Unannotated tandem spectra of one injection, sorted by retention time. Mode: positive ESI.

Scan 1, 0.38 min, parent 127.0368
# ++++ (above 50% of base peak)
127.0380
# ++ (5-20%)
115.0291, 124.0329, 92.0066, 102.9694, 109.0622, 84.9582, 81.0323, 125.0308

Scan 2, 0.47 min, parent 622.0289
# ++++ (above 50% of base peak)
622.0291
# ++ (5-20%)
540.0041, 245.9370, 351.9549, 206.9680
# + (below 5%)
311.9524, 415.9629, 228.9281, 246.9193, 413.9851, 329.9811, 395.9716, 475.9954, 342.8295, 429.9493, 477.9896, 499.1695, 285.9537, 373.9585, 431.4491, 522.9415, 188.9573

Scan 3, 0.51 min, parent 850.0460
# ++++ (above 50% of base peak)
807.9966
# +++ (20-50%)
850.0475
# ++ (5-20%)
808.9974, 563.9705, 675.9770, 635.9796, 366.8896, 808.6680
# + (below 5%)
563.8965, 227.0806, 451.9037, 675.8610, 810.1408, 339.9421, 543.9619, 457.8648, 648.8060, 692.8309, 695.9661, 632.5869, 676.9741, 227.9245

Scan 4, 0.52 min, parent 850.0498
# ++++ (above 50% of base peak)
807.9988
# +++ (20-50%)
850.0396, 809.0056
# ++ (5-20%)
675.9872, 563.9703, 694.0059, 807.9324, 655.9801, 339.9298, 543.9702, 810.0117, 807.8610, 245.9393
# + (below 5%)
665.8364, 846.3753, 556.3118, 232.0492, 271.9347, 302.9319, 546.9516, 564.9734, 175.9863

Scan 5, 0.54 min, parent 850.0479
# ++++ (above 50% of base peak)
808.0013
# +++ (20-50%)
850.0534, 808.9926
# ++ (5-20%)
675.9810, 451.9677, 231.9948, 388.9801
# + (below 5%)
523.9548, 807.7064, 359.9555, 734.0514, 249.9713, 349.9884, 505.8461, 563.9681, 645.8008, 471.9691, 493.8938, 544.9554, 676.9763, 254.9702, 546.9142

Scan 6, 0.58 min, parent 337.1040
# ++++ (above 50% of base peak)
337.1061
# ++ (5-20%)
272.9082, 177.1700, 204.9756, 138.0587, 140.9914, 130.9988, 287.0721, 324.9733, 229.9389, 215.1291, 308.0327, 267.0664, 235.1729, 308.1025

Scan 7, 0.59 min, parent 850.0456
# ++++ (above 50% of base peak)
808.0055
# +++ (20-50%)
850.0424
# ++ (5-20%)
809.0047, 451.9540, 236.9550, 675.9641, 676.9940
# + (below 5%)
543.9703, 668.3137, 299.9198, 471.9520, 232.9868, 452.7475, 542.8236, 165.0596, 474.7820, 568.9543, 357.0136, 524.9551, 807.8420, 248.9176, 666.7707

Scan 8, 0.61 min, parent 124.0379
# ++++ (above 50% of base peak)
124.0375
# ++ (5-20%)
113.9648, 84.9611

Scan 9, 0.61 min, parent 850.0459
# ++++ (above 50% of base peak)
807.9992
# +++ (20-50%)
850.0491
# ++ (5-20%)
675.9712, 809.0142, 319.9355, 583.9770
# + (below 5%)
192.0826, 728.8721, 790.7564, 809.0554, 635.9748, 523.9632, 695.9789, 164.9246, 693.9819, 606.2859, 204.0859, 215.9595, 245.9366, 175.9890, 473.0136, 702.2529

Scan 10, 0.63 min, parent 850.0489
# ++++ (above 50% of base peak)
808.0027
# +++ (20-50%)
850.0458, 808.9923
# ++ (5-20%)
245.9391, 675.9406, 431.9467, 807.7476, 317.9406, 451.9536, 339.9398, 655.9785
# + (below 5%)
814.6799, 523.9616, 798.8140, 810.0154, 635.9576, 111.9712, 543.9661, 675.9864, 345.3123, 588.7830, 770.9073

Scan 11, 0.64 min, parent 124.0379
# ++++ (above 50% of base peak)
124.0387
# ++ (5-20%)
84.9585, 115.0298
# + (below 5%)
107.0833

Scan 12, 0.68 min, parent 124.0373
# ++++ (above 50% of base peak)
124.0395
# ++ (5-20%)
107.0681, 114.0202, 106.9902

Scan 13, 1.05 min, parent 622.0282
# ++++ (above 50% of base peak)
622.0267
# ++ (5-20%)
540.0078, 245.9388, 185.9572, 324.8946
# + (below 5%)
511.0889, 518.9119, 285.9590, 541.0129, 228.9616, 478.9846, 290.9198, 475.9947, 185.9811, 355.1947, 458.2829, 325.8864, 183.9519, 284.9344, 437.3840, 478.8878, 494.0076

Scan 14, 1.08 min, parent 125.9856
# ++++ (above 50% of base peak)
84.9586, 102.9685
# ++ (5-20%)
100.0279, 107.9488, 97.0075, 97.9940, 120.9787, 125.9870, 124.0334

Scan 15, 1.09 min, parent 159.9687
# ++++ (above 50% of base peak)
159.9687
# +++ (20-50%)
97.9686, 113.9669, 141.9563
# ++ (5-20%)
136.9499, 97.9067, 141.9297
# + (below 5%)
74.9514, 98.9648, 114.9696, 146.9620, 132.9788, 131.9599, 115.8869

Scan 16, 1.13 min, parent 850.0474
# ++++ (above 50% of base peak)
808.0034
# +++ (20-50%)
809.0087
# ++ (5-20%)
850.0468, 543.9643, 675.9869, 523.9669, 247.9391, 249.8955
# + (below 5%)
155.0002, 651.3040, 618.2692, 621.3088, 162.0039, 522.7828, 563.9609, 583.9195, 655.9903, 764.6554, 786.9692, 229.9246, 328.9664, 677.9763

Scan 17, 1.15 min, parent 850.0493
# ++++ (above 50% of base peak)
807.9968
# +++ (20-50%)
850.0438, 808.9979
# ++ (5-20%)
675.9909, 543.9653, 693.9874, 301.9683, 694.0292, 563.9833, 182.9726, 440.8469, 810.0015
# + (below 5%)
247.9340, 560.3702, 210.9678, 332.9798, 549.9532, 711.7621, 339.9162, 451.9683, 775.3508, 488.3212

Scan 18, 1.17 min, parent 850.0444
# ++++ (above 50% of base peak)
808.0026
# +++ (20-50%)
809.0002, 850.0370
# ++ (5-20%)
675.9927, 809.0632, 543.9600, 808.9337, 703.0379, 503.9298, 175.9968
# + (below 5%)
409.0023, 195.9911, 681.8042, 728.7662, 411.9500, 315.9274, 379.8474, 677.0017, 807.8680, 247.9347, 339.9424, 588.8877

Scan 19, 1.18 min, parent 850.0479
# ++++ (above 50% of base peak)
807.9999
# +++ (20-50%)
850.0500
# ++ (5-20%)
809.0035, 807.9323, 635.9624, 341.9647, 299.9271, 340.0051, 472.9774
# + (below 5%)
693.9902, 461.0055, 543.9825, 655.9786, 183.9538, 563.9740, 675.9731, 681.3436, 542.7897, 548.9415, 245.9403, 583.9885, 328.9818

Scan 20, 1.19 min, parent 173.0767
# ++++ (above 50% of base peak)
84.9594
# +++ (20-50%)
173.0748, 143.9960, 162.0084
# ++ (5-20%)
141.0351, 140.9493, 145.0021, 116.9608, 125.9845, 154.9730, 165.0014, 167.9488, 153.9087, 145.9958, 149.9412, 150.0072, 156.1326, 166.9840
# + (below 5%)
114.9515

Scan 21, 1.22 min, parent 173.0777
# ++++ (above 50% of base peak)
173.0791
# +++ (20-50%)
143.9971, 84.9602
# ++ (5-20%)
125.9817, 144.9760, 76.0372, 120.9741, 127.0367, 129.0245, 150.0048, 162.0047, 151.0185
# + (below 5%)
163.0092

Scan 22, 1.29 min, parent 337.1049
# ++++ (above 50% of base peak)
337.1029
# ++ (5-20%)
182.9975, 259.0276, 308.8976, 174.9618, 257.9346, 260.9460, 239.0278, 289.0599, 293.0711, 320.9357, 304.7191, 314.8466, 217.0317, 246.8790, 265.0581, 145.9433, 335.0623, 226.8932, 262.9928, 319.2828, 156.9918

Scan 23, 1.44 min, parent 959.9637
# ++++ (above 50% of base peak)
959.9659
# ++ (5-20%)
957.9889, 247.9310, 783.7513, 606.3314, 922.0322, 475.8460, 660.9144, 863.9911, 649.4965, 761.7167, 870.8470, 567.8652, 679.4857, 710.9489, 841.2406, 499.6076, 897.7363, 499.6961, 612.9471, 780.5543, 608.4326

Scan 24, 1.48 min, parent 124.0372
# ++++ (above 50% of base peak)
124.0387
# ++ (5-20%)
84.9562, 80.0463
# + (below 5%)
94.9969

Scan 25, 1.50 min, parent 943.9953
# ++++ (above 50% of base peak)
943.9882
# ++ (5-20%)
657.9586, 922.0146, 600.5839, 132.9875, 507.4958, 792.8062, 452.4894, 654.8364, 358.3916, 574.9774, 428.0898, 637.3445, 695.9936, 734.7683, 789.3206, 810.3655, 588.4353, 697.4319, 173.0430, 751.9919, 769.9719

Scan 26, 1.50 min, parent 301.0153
# ++++ (above 50% of base peak)
221.0583
# +++ (20-50%)
301.0175, 185.0820, 186.0903
# ++ (5-20%)
222.0615, 191.9294, 260.9675, 187.0475, 209.9001, 213.9483, 223.0553, 204.0322, 198.0446, 201.0318, 216.9794, 294.0771, 176.0428, 209.8719, 153.0661, 236.9856, 224.0586, 263.1332

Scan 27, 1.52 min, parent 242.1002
# ++++ (above 50% of base peak)
242.0975
# ++ (5-20%)
211.9803, 116.9711, 172.0665, 226.1582, 212.9413, 231.0498, 116.0355
# + (below 5%)
140.0144

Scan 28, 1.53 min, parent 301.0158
# ++++ (above 50% of base peak)
221.0598, 186.0898
# +++ (20-50%)
223.0575, 301.0121
# ++ (5-20%)
185.0859, 205.0327, 276.0743, 204.0319, 222.0611, 185.0606, 156.1115, 211.0771, 169.0690, 128.9840, 145.9871, 183.9393, 294.0874, 183.9681, 279.0155, 237.8854, 299.2245, 241.9388

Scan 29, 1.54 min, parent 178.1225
# ++++ (above 50% of base peak)
178.1225
# ++ (5-20%)
119.0470, 166.0387, 149.0295, 150.0133, 131.0920, 158.0322, 167.0165, 149.9892, 133.9859, 145.0494, 86.9540
# + (below 5%)
121.0289, 157.0562, 159.9460, 176.0547, 154.9916

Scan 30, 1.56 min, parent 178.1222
# ++++ (above 50% of base peak)
178.1212
# ++ (5-20%)
91.0535, 131.0020, 161.0491, 88.0313, 84.9613, 131.9986, 122.0306, 97.9581, 149.9978, 150.0155, 119.0343, 119.0510, 162.0915, 132.0620, 121.0244
# + (below 5%)
135.9424

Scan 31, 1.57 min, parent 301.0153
# ++++ (above 50% of base peak)
221.0584
# +++ (20-50%)
223.0570, 186.0869
# ++ (5-20%)
185.0834, 204.0249, 84.0429, 287.9991, 158.8610, 217.9050, 222.0372
# + (below 5%)
250.0074, 169.0613, 280.0443, 215.0366, 258.0738, 113.0614, 199.0580, 132.0868, 136.0641, 187.0950, 206.0207, 208.0051

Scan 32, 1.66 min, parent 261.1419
# ++++ (above 50% of base peak)
261.1389, 132.1019
# +++ (20-50%)
86.0951, 84.0430
# ++ (5-20%)
87.0676, 130.0495, 198.1127, 215.1394, 244.1176, 189.1169, 149.9952, 238.9728, 180.0994, 144.0748, 235.0525, 164.0702, 159.0074, 170.1142, 197.1333, 221.9606, 236.9479, 254.9465

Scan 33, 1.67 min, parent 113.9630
# ++++ (above 50% of base peak)
113.9601, 90.9462, 100.9408, 111.0408, 95.0473
# +++ (20-50%)
108.9572

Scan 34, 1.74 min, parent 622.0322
# ++++ (above 50% of base peak)
622.0248
# ++ (5-20%)
540.0024, 333.9457, 245.9394, 309.9602, 243.9400, 397.4236, 455.9860, 245.0395, 297.9068, 289.9430, 420.1676, 540.7605, 287.9446, 352.0164
# + (below 5%)
158.9727, 143.0173, 573.4918, 131.0418, 187.0996, 207.9863, 476.9515

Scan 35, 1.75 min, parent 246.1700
# ++++ (above 50% of base peak)
246.1677
# +++ (20-50%)
85.0270
# ++ (5-20%)
229.0155, 187.0980, 105.0326, 87.0950, 106.0414
# + (below 5%)
200.9834, 232.0969, 165.0514, 124.0851, 172.9884, 188.0546

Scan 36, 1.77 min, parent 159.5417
# ++++ (above 50% of base peak)
105.0326
# +++ (20-50%)
153.9582, 97.9678, 97.9915
# ++ (5-20%)
147.9661, 142.9892, 85.0625, 129.9113, 106.0409, 113.9917, 137.0411, 101.9610, 150.0090, 85.9601, 146.9619, 131.9739, 149.9891, 107.9435, 150.9861

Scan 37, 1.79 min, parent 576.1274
# ++++ (above 50% of base peak)
415.0794, 254.0343
# +++ (20-50%)
416.0903, 397.0698, 192.0346, 228.0538
# ++ (5-20%)
398.0748, 210.0416, 236.0239, 327.1028, 180.0665, 105.0316, 371.1089, 416.0587, 272.0501, 345.1133, 273.0397, 227.0838, 468.4417, 419.0750, 211.0488, 438.0946

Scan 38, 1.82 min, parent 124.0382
# ++++ (above 50% of base peak)
124.0376
# ++ (5-20%)
112.0414, 113.9629

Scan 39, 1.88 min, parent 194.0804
# ++++ (above 50% of base peak)
76.0387, 194.0819, 91.0527
# ++ (5-20%)
176.0661, 128.9854, 135.0470, 135.0013, 87.0782, 119.0371, 124.0791, 146.9773, 161.0115, 92.0582, 125.9624, 162.9710, 174.9867, 192.1570
# + (below 5%)
152.9254

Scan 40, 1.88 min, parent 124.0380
# ++++ (above 50% of base peak)
124.0391
# ++ (5-20%)
114.9612, 78.0189, 98.1106

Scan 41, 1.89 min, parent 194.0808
# ++++ (above 50% of base peak)
76.0392, 194.0812
# +++ (20-50%)
91.0531
# ++ (5-20%)
135.0434, 92.0571
# + (below 5%)
141.9765, 170.0462, 120.0811, 84.9617, 76.0178, 164.9851, 184.0193, 130.9640, 129.9572, 164.9537, 170.9830

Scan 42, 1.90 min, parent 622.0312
# ++++ (above 50% of base peak)
622.0288
# ++ (5-20%)
291.9380, 185.9479, 475.9923, 619.0749, 110.0725, 373.9748, 331.9505, 353.9727, 472.0999, 540.0096
# + (below 5%)
413.9835, 477.9851, 599.0421, 441.5427, 566.2925, 610.9401, 183.0196, 246.9251, 272.9356, 186.9661, 188.0202

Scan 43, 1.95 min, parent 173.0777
# ++++ (above 50% of base peak)
173.0785, 128.1065
# +++ (20-50%)
150.0133, 132.1021, 156.1022
# ++ (5-20%)
86.0961, 149.9402, 131.9286, 132.0018, 84.9602, 143.9968
# + (below 5%)
167.9482, 132.9312, 162.0081, 155.0693, 151.0172, 161.0660, 109.0638, 133.1050, 155.1064, 168.0211, 149.0469

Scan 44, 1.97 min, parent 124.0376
# ++++ (above 50% of base peak)
124.0376
# ++ (5-20%)
113.9640, 84.9598
# + (below 5%)
106.0039

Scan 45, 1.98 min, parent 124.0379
# ++++ (above 50% of base peak)
124.0403
# ++ (5-20%)
78.0168, 109.0250, 96.0471

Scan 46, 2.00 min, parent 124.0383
# ++++ (above 50% of base peak)
124.0389
# ++ (5-20%)
110.9941, 113.9577

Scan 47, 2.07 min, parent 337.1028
# ++++ (above 50% of base peak)
337.1033
# +++ (20-50%)
335.1405, 280.0496
# ++ (5-20%)
307.1448, 278.9779, 131.0745, 234.1699, 117.0725, 198.0221, 226.0638, 298.0728, 226.1142, 248.0257, 300.0341, 120.0669, 233.1925, 278.9118, 188.0653, 227.0493, 192.0066, 333.9434, 312.9647

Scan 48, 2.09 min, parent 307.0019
# ++++ (above 50% of base peak)
306.9987
# ++ (5-20%)
259.0720, 156.0167, 166.0162, 150.0161, 226.8809, 191.1187, 305.1064, 170.1254, 287.0454, 255.0377
# + (below 5%)
247.0801, 265.1113, 283.0031, 211.0276, 128.0433, 232.0059, 281.9031, 278.8837, 107.0663, 289.2748

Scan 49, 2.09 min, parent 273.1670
# ++++ (above 50% of base peak)
273.1660
# ++ (5-20%)
159.1077, 234.0633, 232.0130, 239.9625, 131.0840, 233.0064, 203.8996, 217.9885, 251.1033, 257.0098, 207.0212, 271.2829
# + (below 5%)
260.0356, 266.8935

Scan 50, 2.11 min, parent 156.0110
# ++++ (above 50% of base peak)
156.0097
# +++ (20-50%)
108.0429
# ++ (5-20%)
124.0503, 92.0484, 133.0336, 129.0105, 120.0200, 131.9743, 97.9884, 90.9492

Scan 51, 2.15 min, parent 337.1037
# ++++ (above 50% of base peak)
337.1031
# ++ (5-20%)
334.9642, 324.7257, 164.0057, 187.1172, 256.1312, 280.0508, 301.9794, 290.8954, 147.0792, 276.0447, 189.9748, 234.0202, 255.0629, 298.8896, 317.2277, 182.1088, 196.0325, 223.0206, 229.0143, 265.0199, 227.1225

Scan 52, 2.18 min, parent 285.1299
# ++++ (above 50% of base peak)
285.1332
# ++ (5-20%)
156.0119, 157.0189, 283.0154, 261.0674, 130.0143, 283.2601
# + (below 5%)
266.1776, 108.0451, 207.0964, 210.8988, 244.9522, 85.0806, 170.9064, 192.9698, 201.0760, 83.0111, 243.0019, 264.0566, 261.0430, 267.1600, 257.9967

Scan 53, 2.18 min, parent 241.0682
# ++++ (above 50% of base peak)
241.0655
# ++ (5-20%)
204.0320, 165.1260, 109.1024, 198.1337, 181.0495, 215.0485, 165.9940, 167.0788, 215.0192, 165.9724, 123.0920
# + (below 5%)
234.0404

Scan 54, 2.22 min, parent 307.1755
# ++++ (above 50% of base peak)
113.0585
# ++ (5-20%)
160.0206, 100.9894, 200.9169, 238.9671, 287.0330, 273.1103, 164.0148, 130.0457, 252.0503, 289.0599, 305.2350, 156.1062, 157.0110, 121.0314, 259.0859, 263.9804, 252.9136, 157.0847

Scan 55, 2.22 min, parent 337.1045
# ++++ (above 50% of base peak)
337.1014
# ++ (5-20%)
150.0842, 335.1215, 315.0029, 303.0024, 269.0233, 291.9596, 222.0296, 300.1974, 130.9990, 327.1204, 206.0968, 265.0935, 310.8837, 221.0378, 335.1805, 244.0783, 282.8897, 335.0669, 95.0837, 199.1057, 242.1342

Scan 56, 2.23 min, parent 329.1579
# ++++ (above 50% of base peak)
329.1570
# + (below 5%)
107.0640, 222.9764, 223.2099, 288.9776, 181.0831, 154.9767, 163.9666, 227.1160, 289.0957, 211.0891, 273.0623, 313.0590, 259.0872, 327.2267, 207.0163, 246.9191, 252.8100, 281.9070, 300.9877, 121.0837, 265.9781

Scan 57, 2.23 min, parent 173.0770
# ++++ (above 50% of base peak)
173.0774
# +++ (20-50%)
150.0135, 149.9429
# ++ (5-20%)
131.9279, 146.0255, 161.0657, 155.0646, 142.0189, 149.9906, 83.0224, 126.0255, 132.0041, 154.1142, 167.9476, 104.0101

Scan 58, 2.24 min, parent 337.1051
# ++++ (above 50% of base peak)
337.1051
# ++ (5-20%)
202.0284, 175.0169, 331.0625, 319.2846, 335.1028, 162.0222, 130.0473, 274.9265, 285.0625, 335.0305, 313.1225, 312.8680, 335.0658, 246.9505, 318.1685, 184.9863, 161.0144, 186.9842, 320.9361, 193.0027, 289.8645

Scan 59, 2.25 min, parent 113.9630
# ++++ (above 50% of base peak)
113.9635
# ++ (5-20%)
90.9457, 101.9481, 81.0141, 108.9591, 100.9412

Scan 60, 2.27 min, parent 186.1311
# ++++ (above 50% of base peak)
163.1142
# +++ (20-50%)
186.1294, 145.1079
# ++ (5-20%)
164.1184, 164.9085, 180.9443, 145.9482, 181.1238, 151.1116, 184.0252, 146.1061, 119.9715, 164.0320, 135.9450, 116.9707, 127.0952, 163.9428

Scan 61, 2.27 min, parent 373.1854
# ++++ (above 50% of base peak)
373.1825
# ++ (5-20%)
193.1215, 187.9257, 111.0435, 147.9974, 276.9977, 106.0875, 86.0969, 131.9268, 299.1952, 348.9297, 153.0930, 339.0197, 223.0838, 265.0515, 332.9647, 351.8185, 359.0142, 371.1206
# + (below 5%)
308.0577, 218.8997, 322.0670

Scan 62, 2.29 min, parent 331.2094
# ++++ (above 50% of base peak)
331.2085
# +++ (20-50%)
329.1928
# ++ (5-20%)
259.0140, 130.0909, 237.0892, 277.0940, 198.1536, 308.9291, 149.0459
# + (below 5%)
169.1127, 285.2617, 190.8730, 263.0735, 226.8657, 263.1103, 219.1041, 99.9779, 273.1358, 278.9397, 156.0787, 329.1486, 265.0746

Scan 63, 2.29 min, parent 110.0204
# ++++ (above 50% of base peak)
87.0043
# +++ (20-50%)
96.0094
# ++ (5-20%)
98.9993, 108.0143, 77.9977, 106.0141

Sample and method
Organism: Mus musculus
Acquired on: Bruker impact HD (Q-TOF)
Time: embryonic day 17.5
Study: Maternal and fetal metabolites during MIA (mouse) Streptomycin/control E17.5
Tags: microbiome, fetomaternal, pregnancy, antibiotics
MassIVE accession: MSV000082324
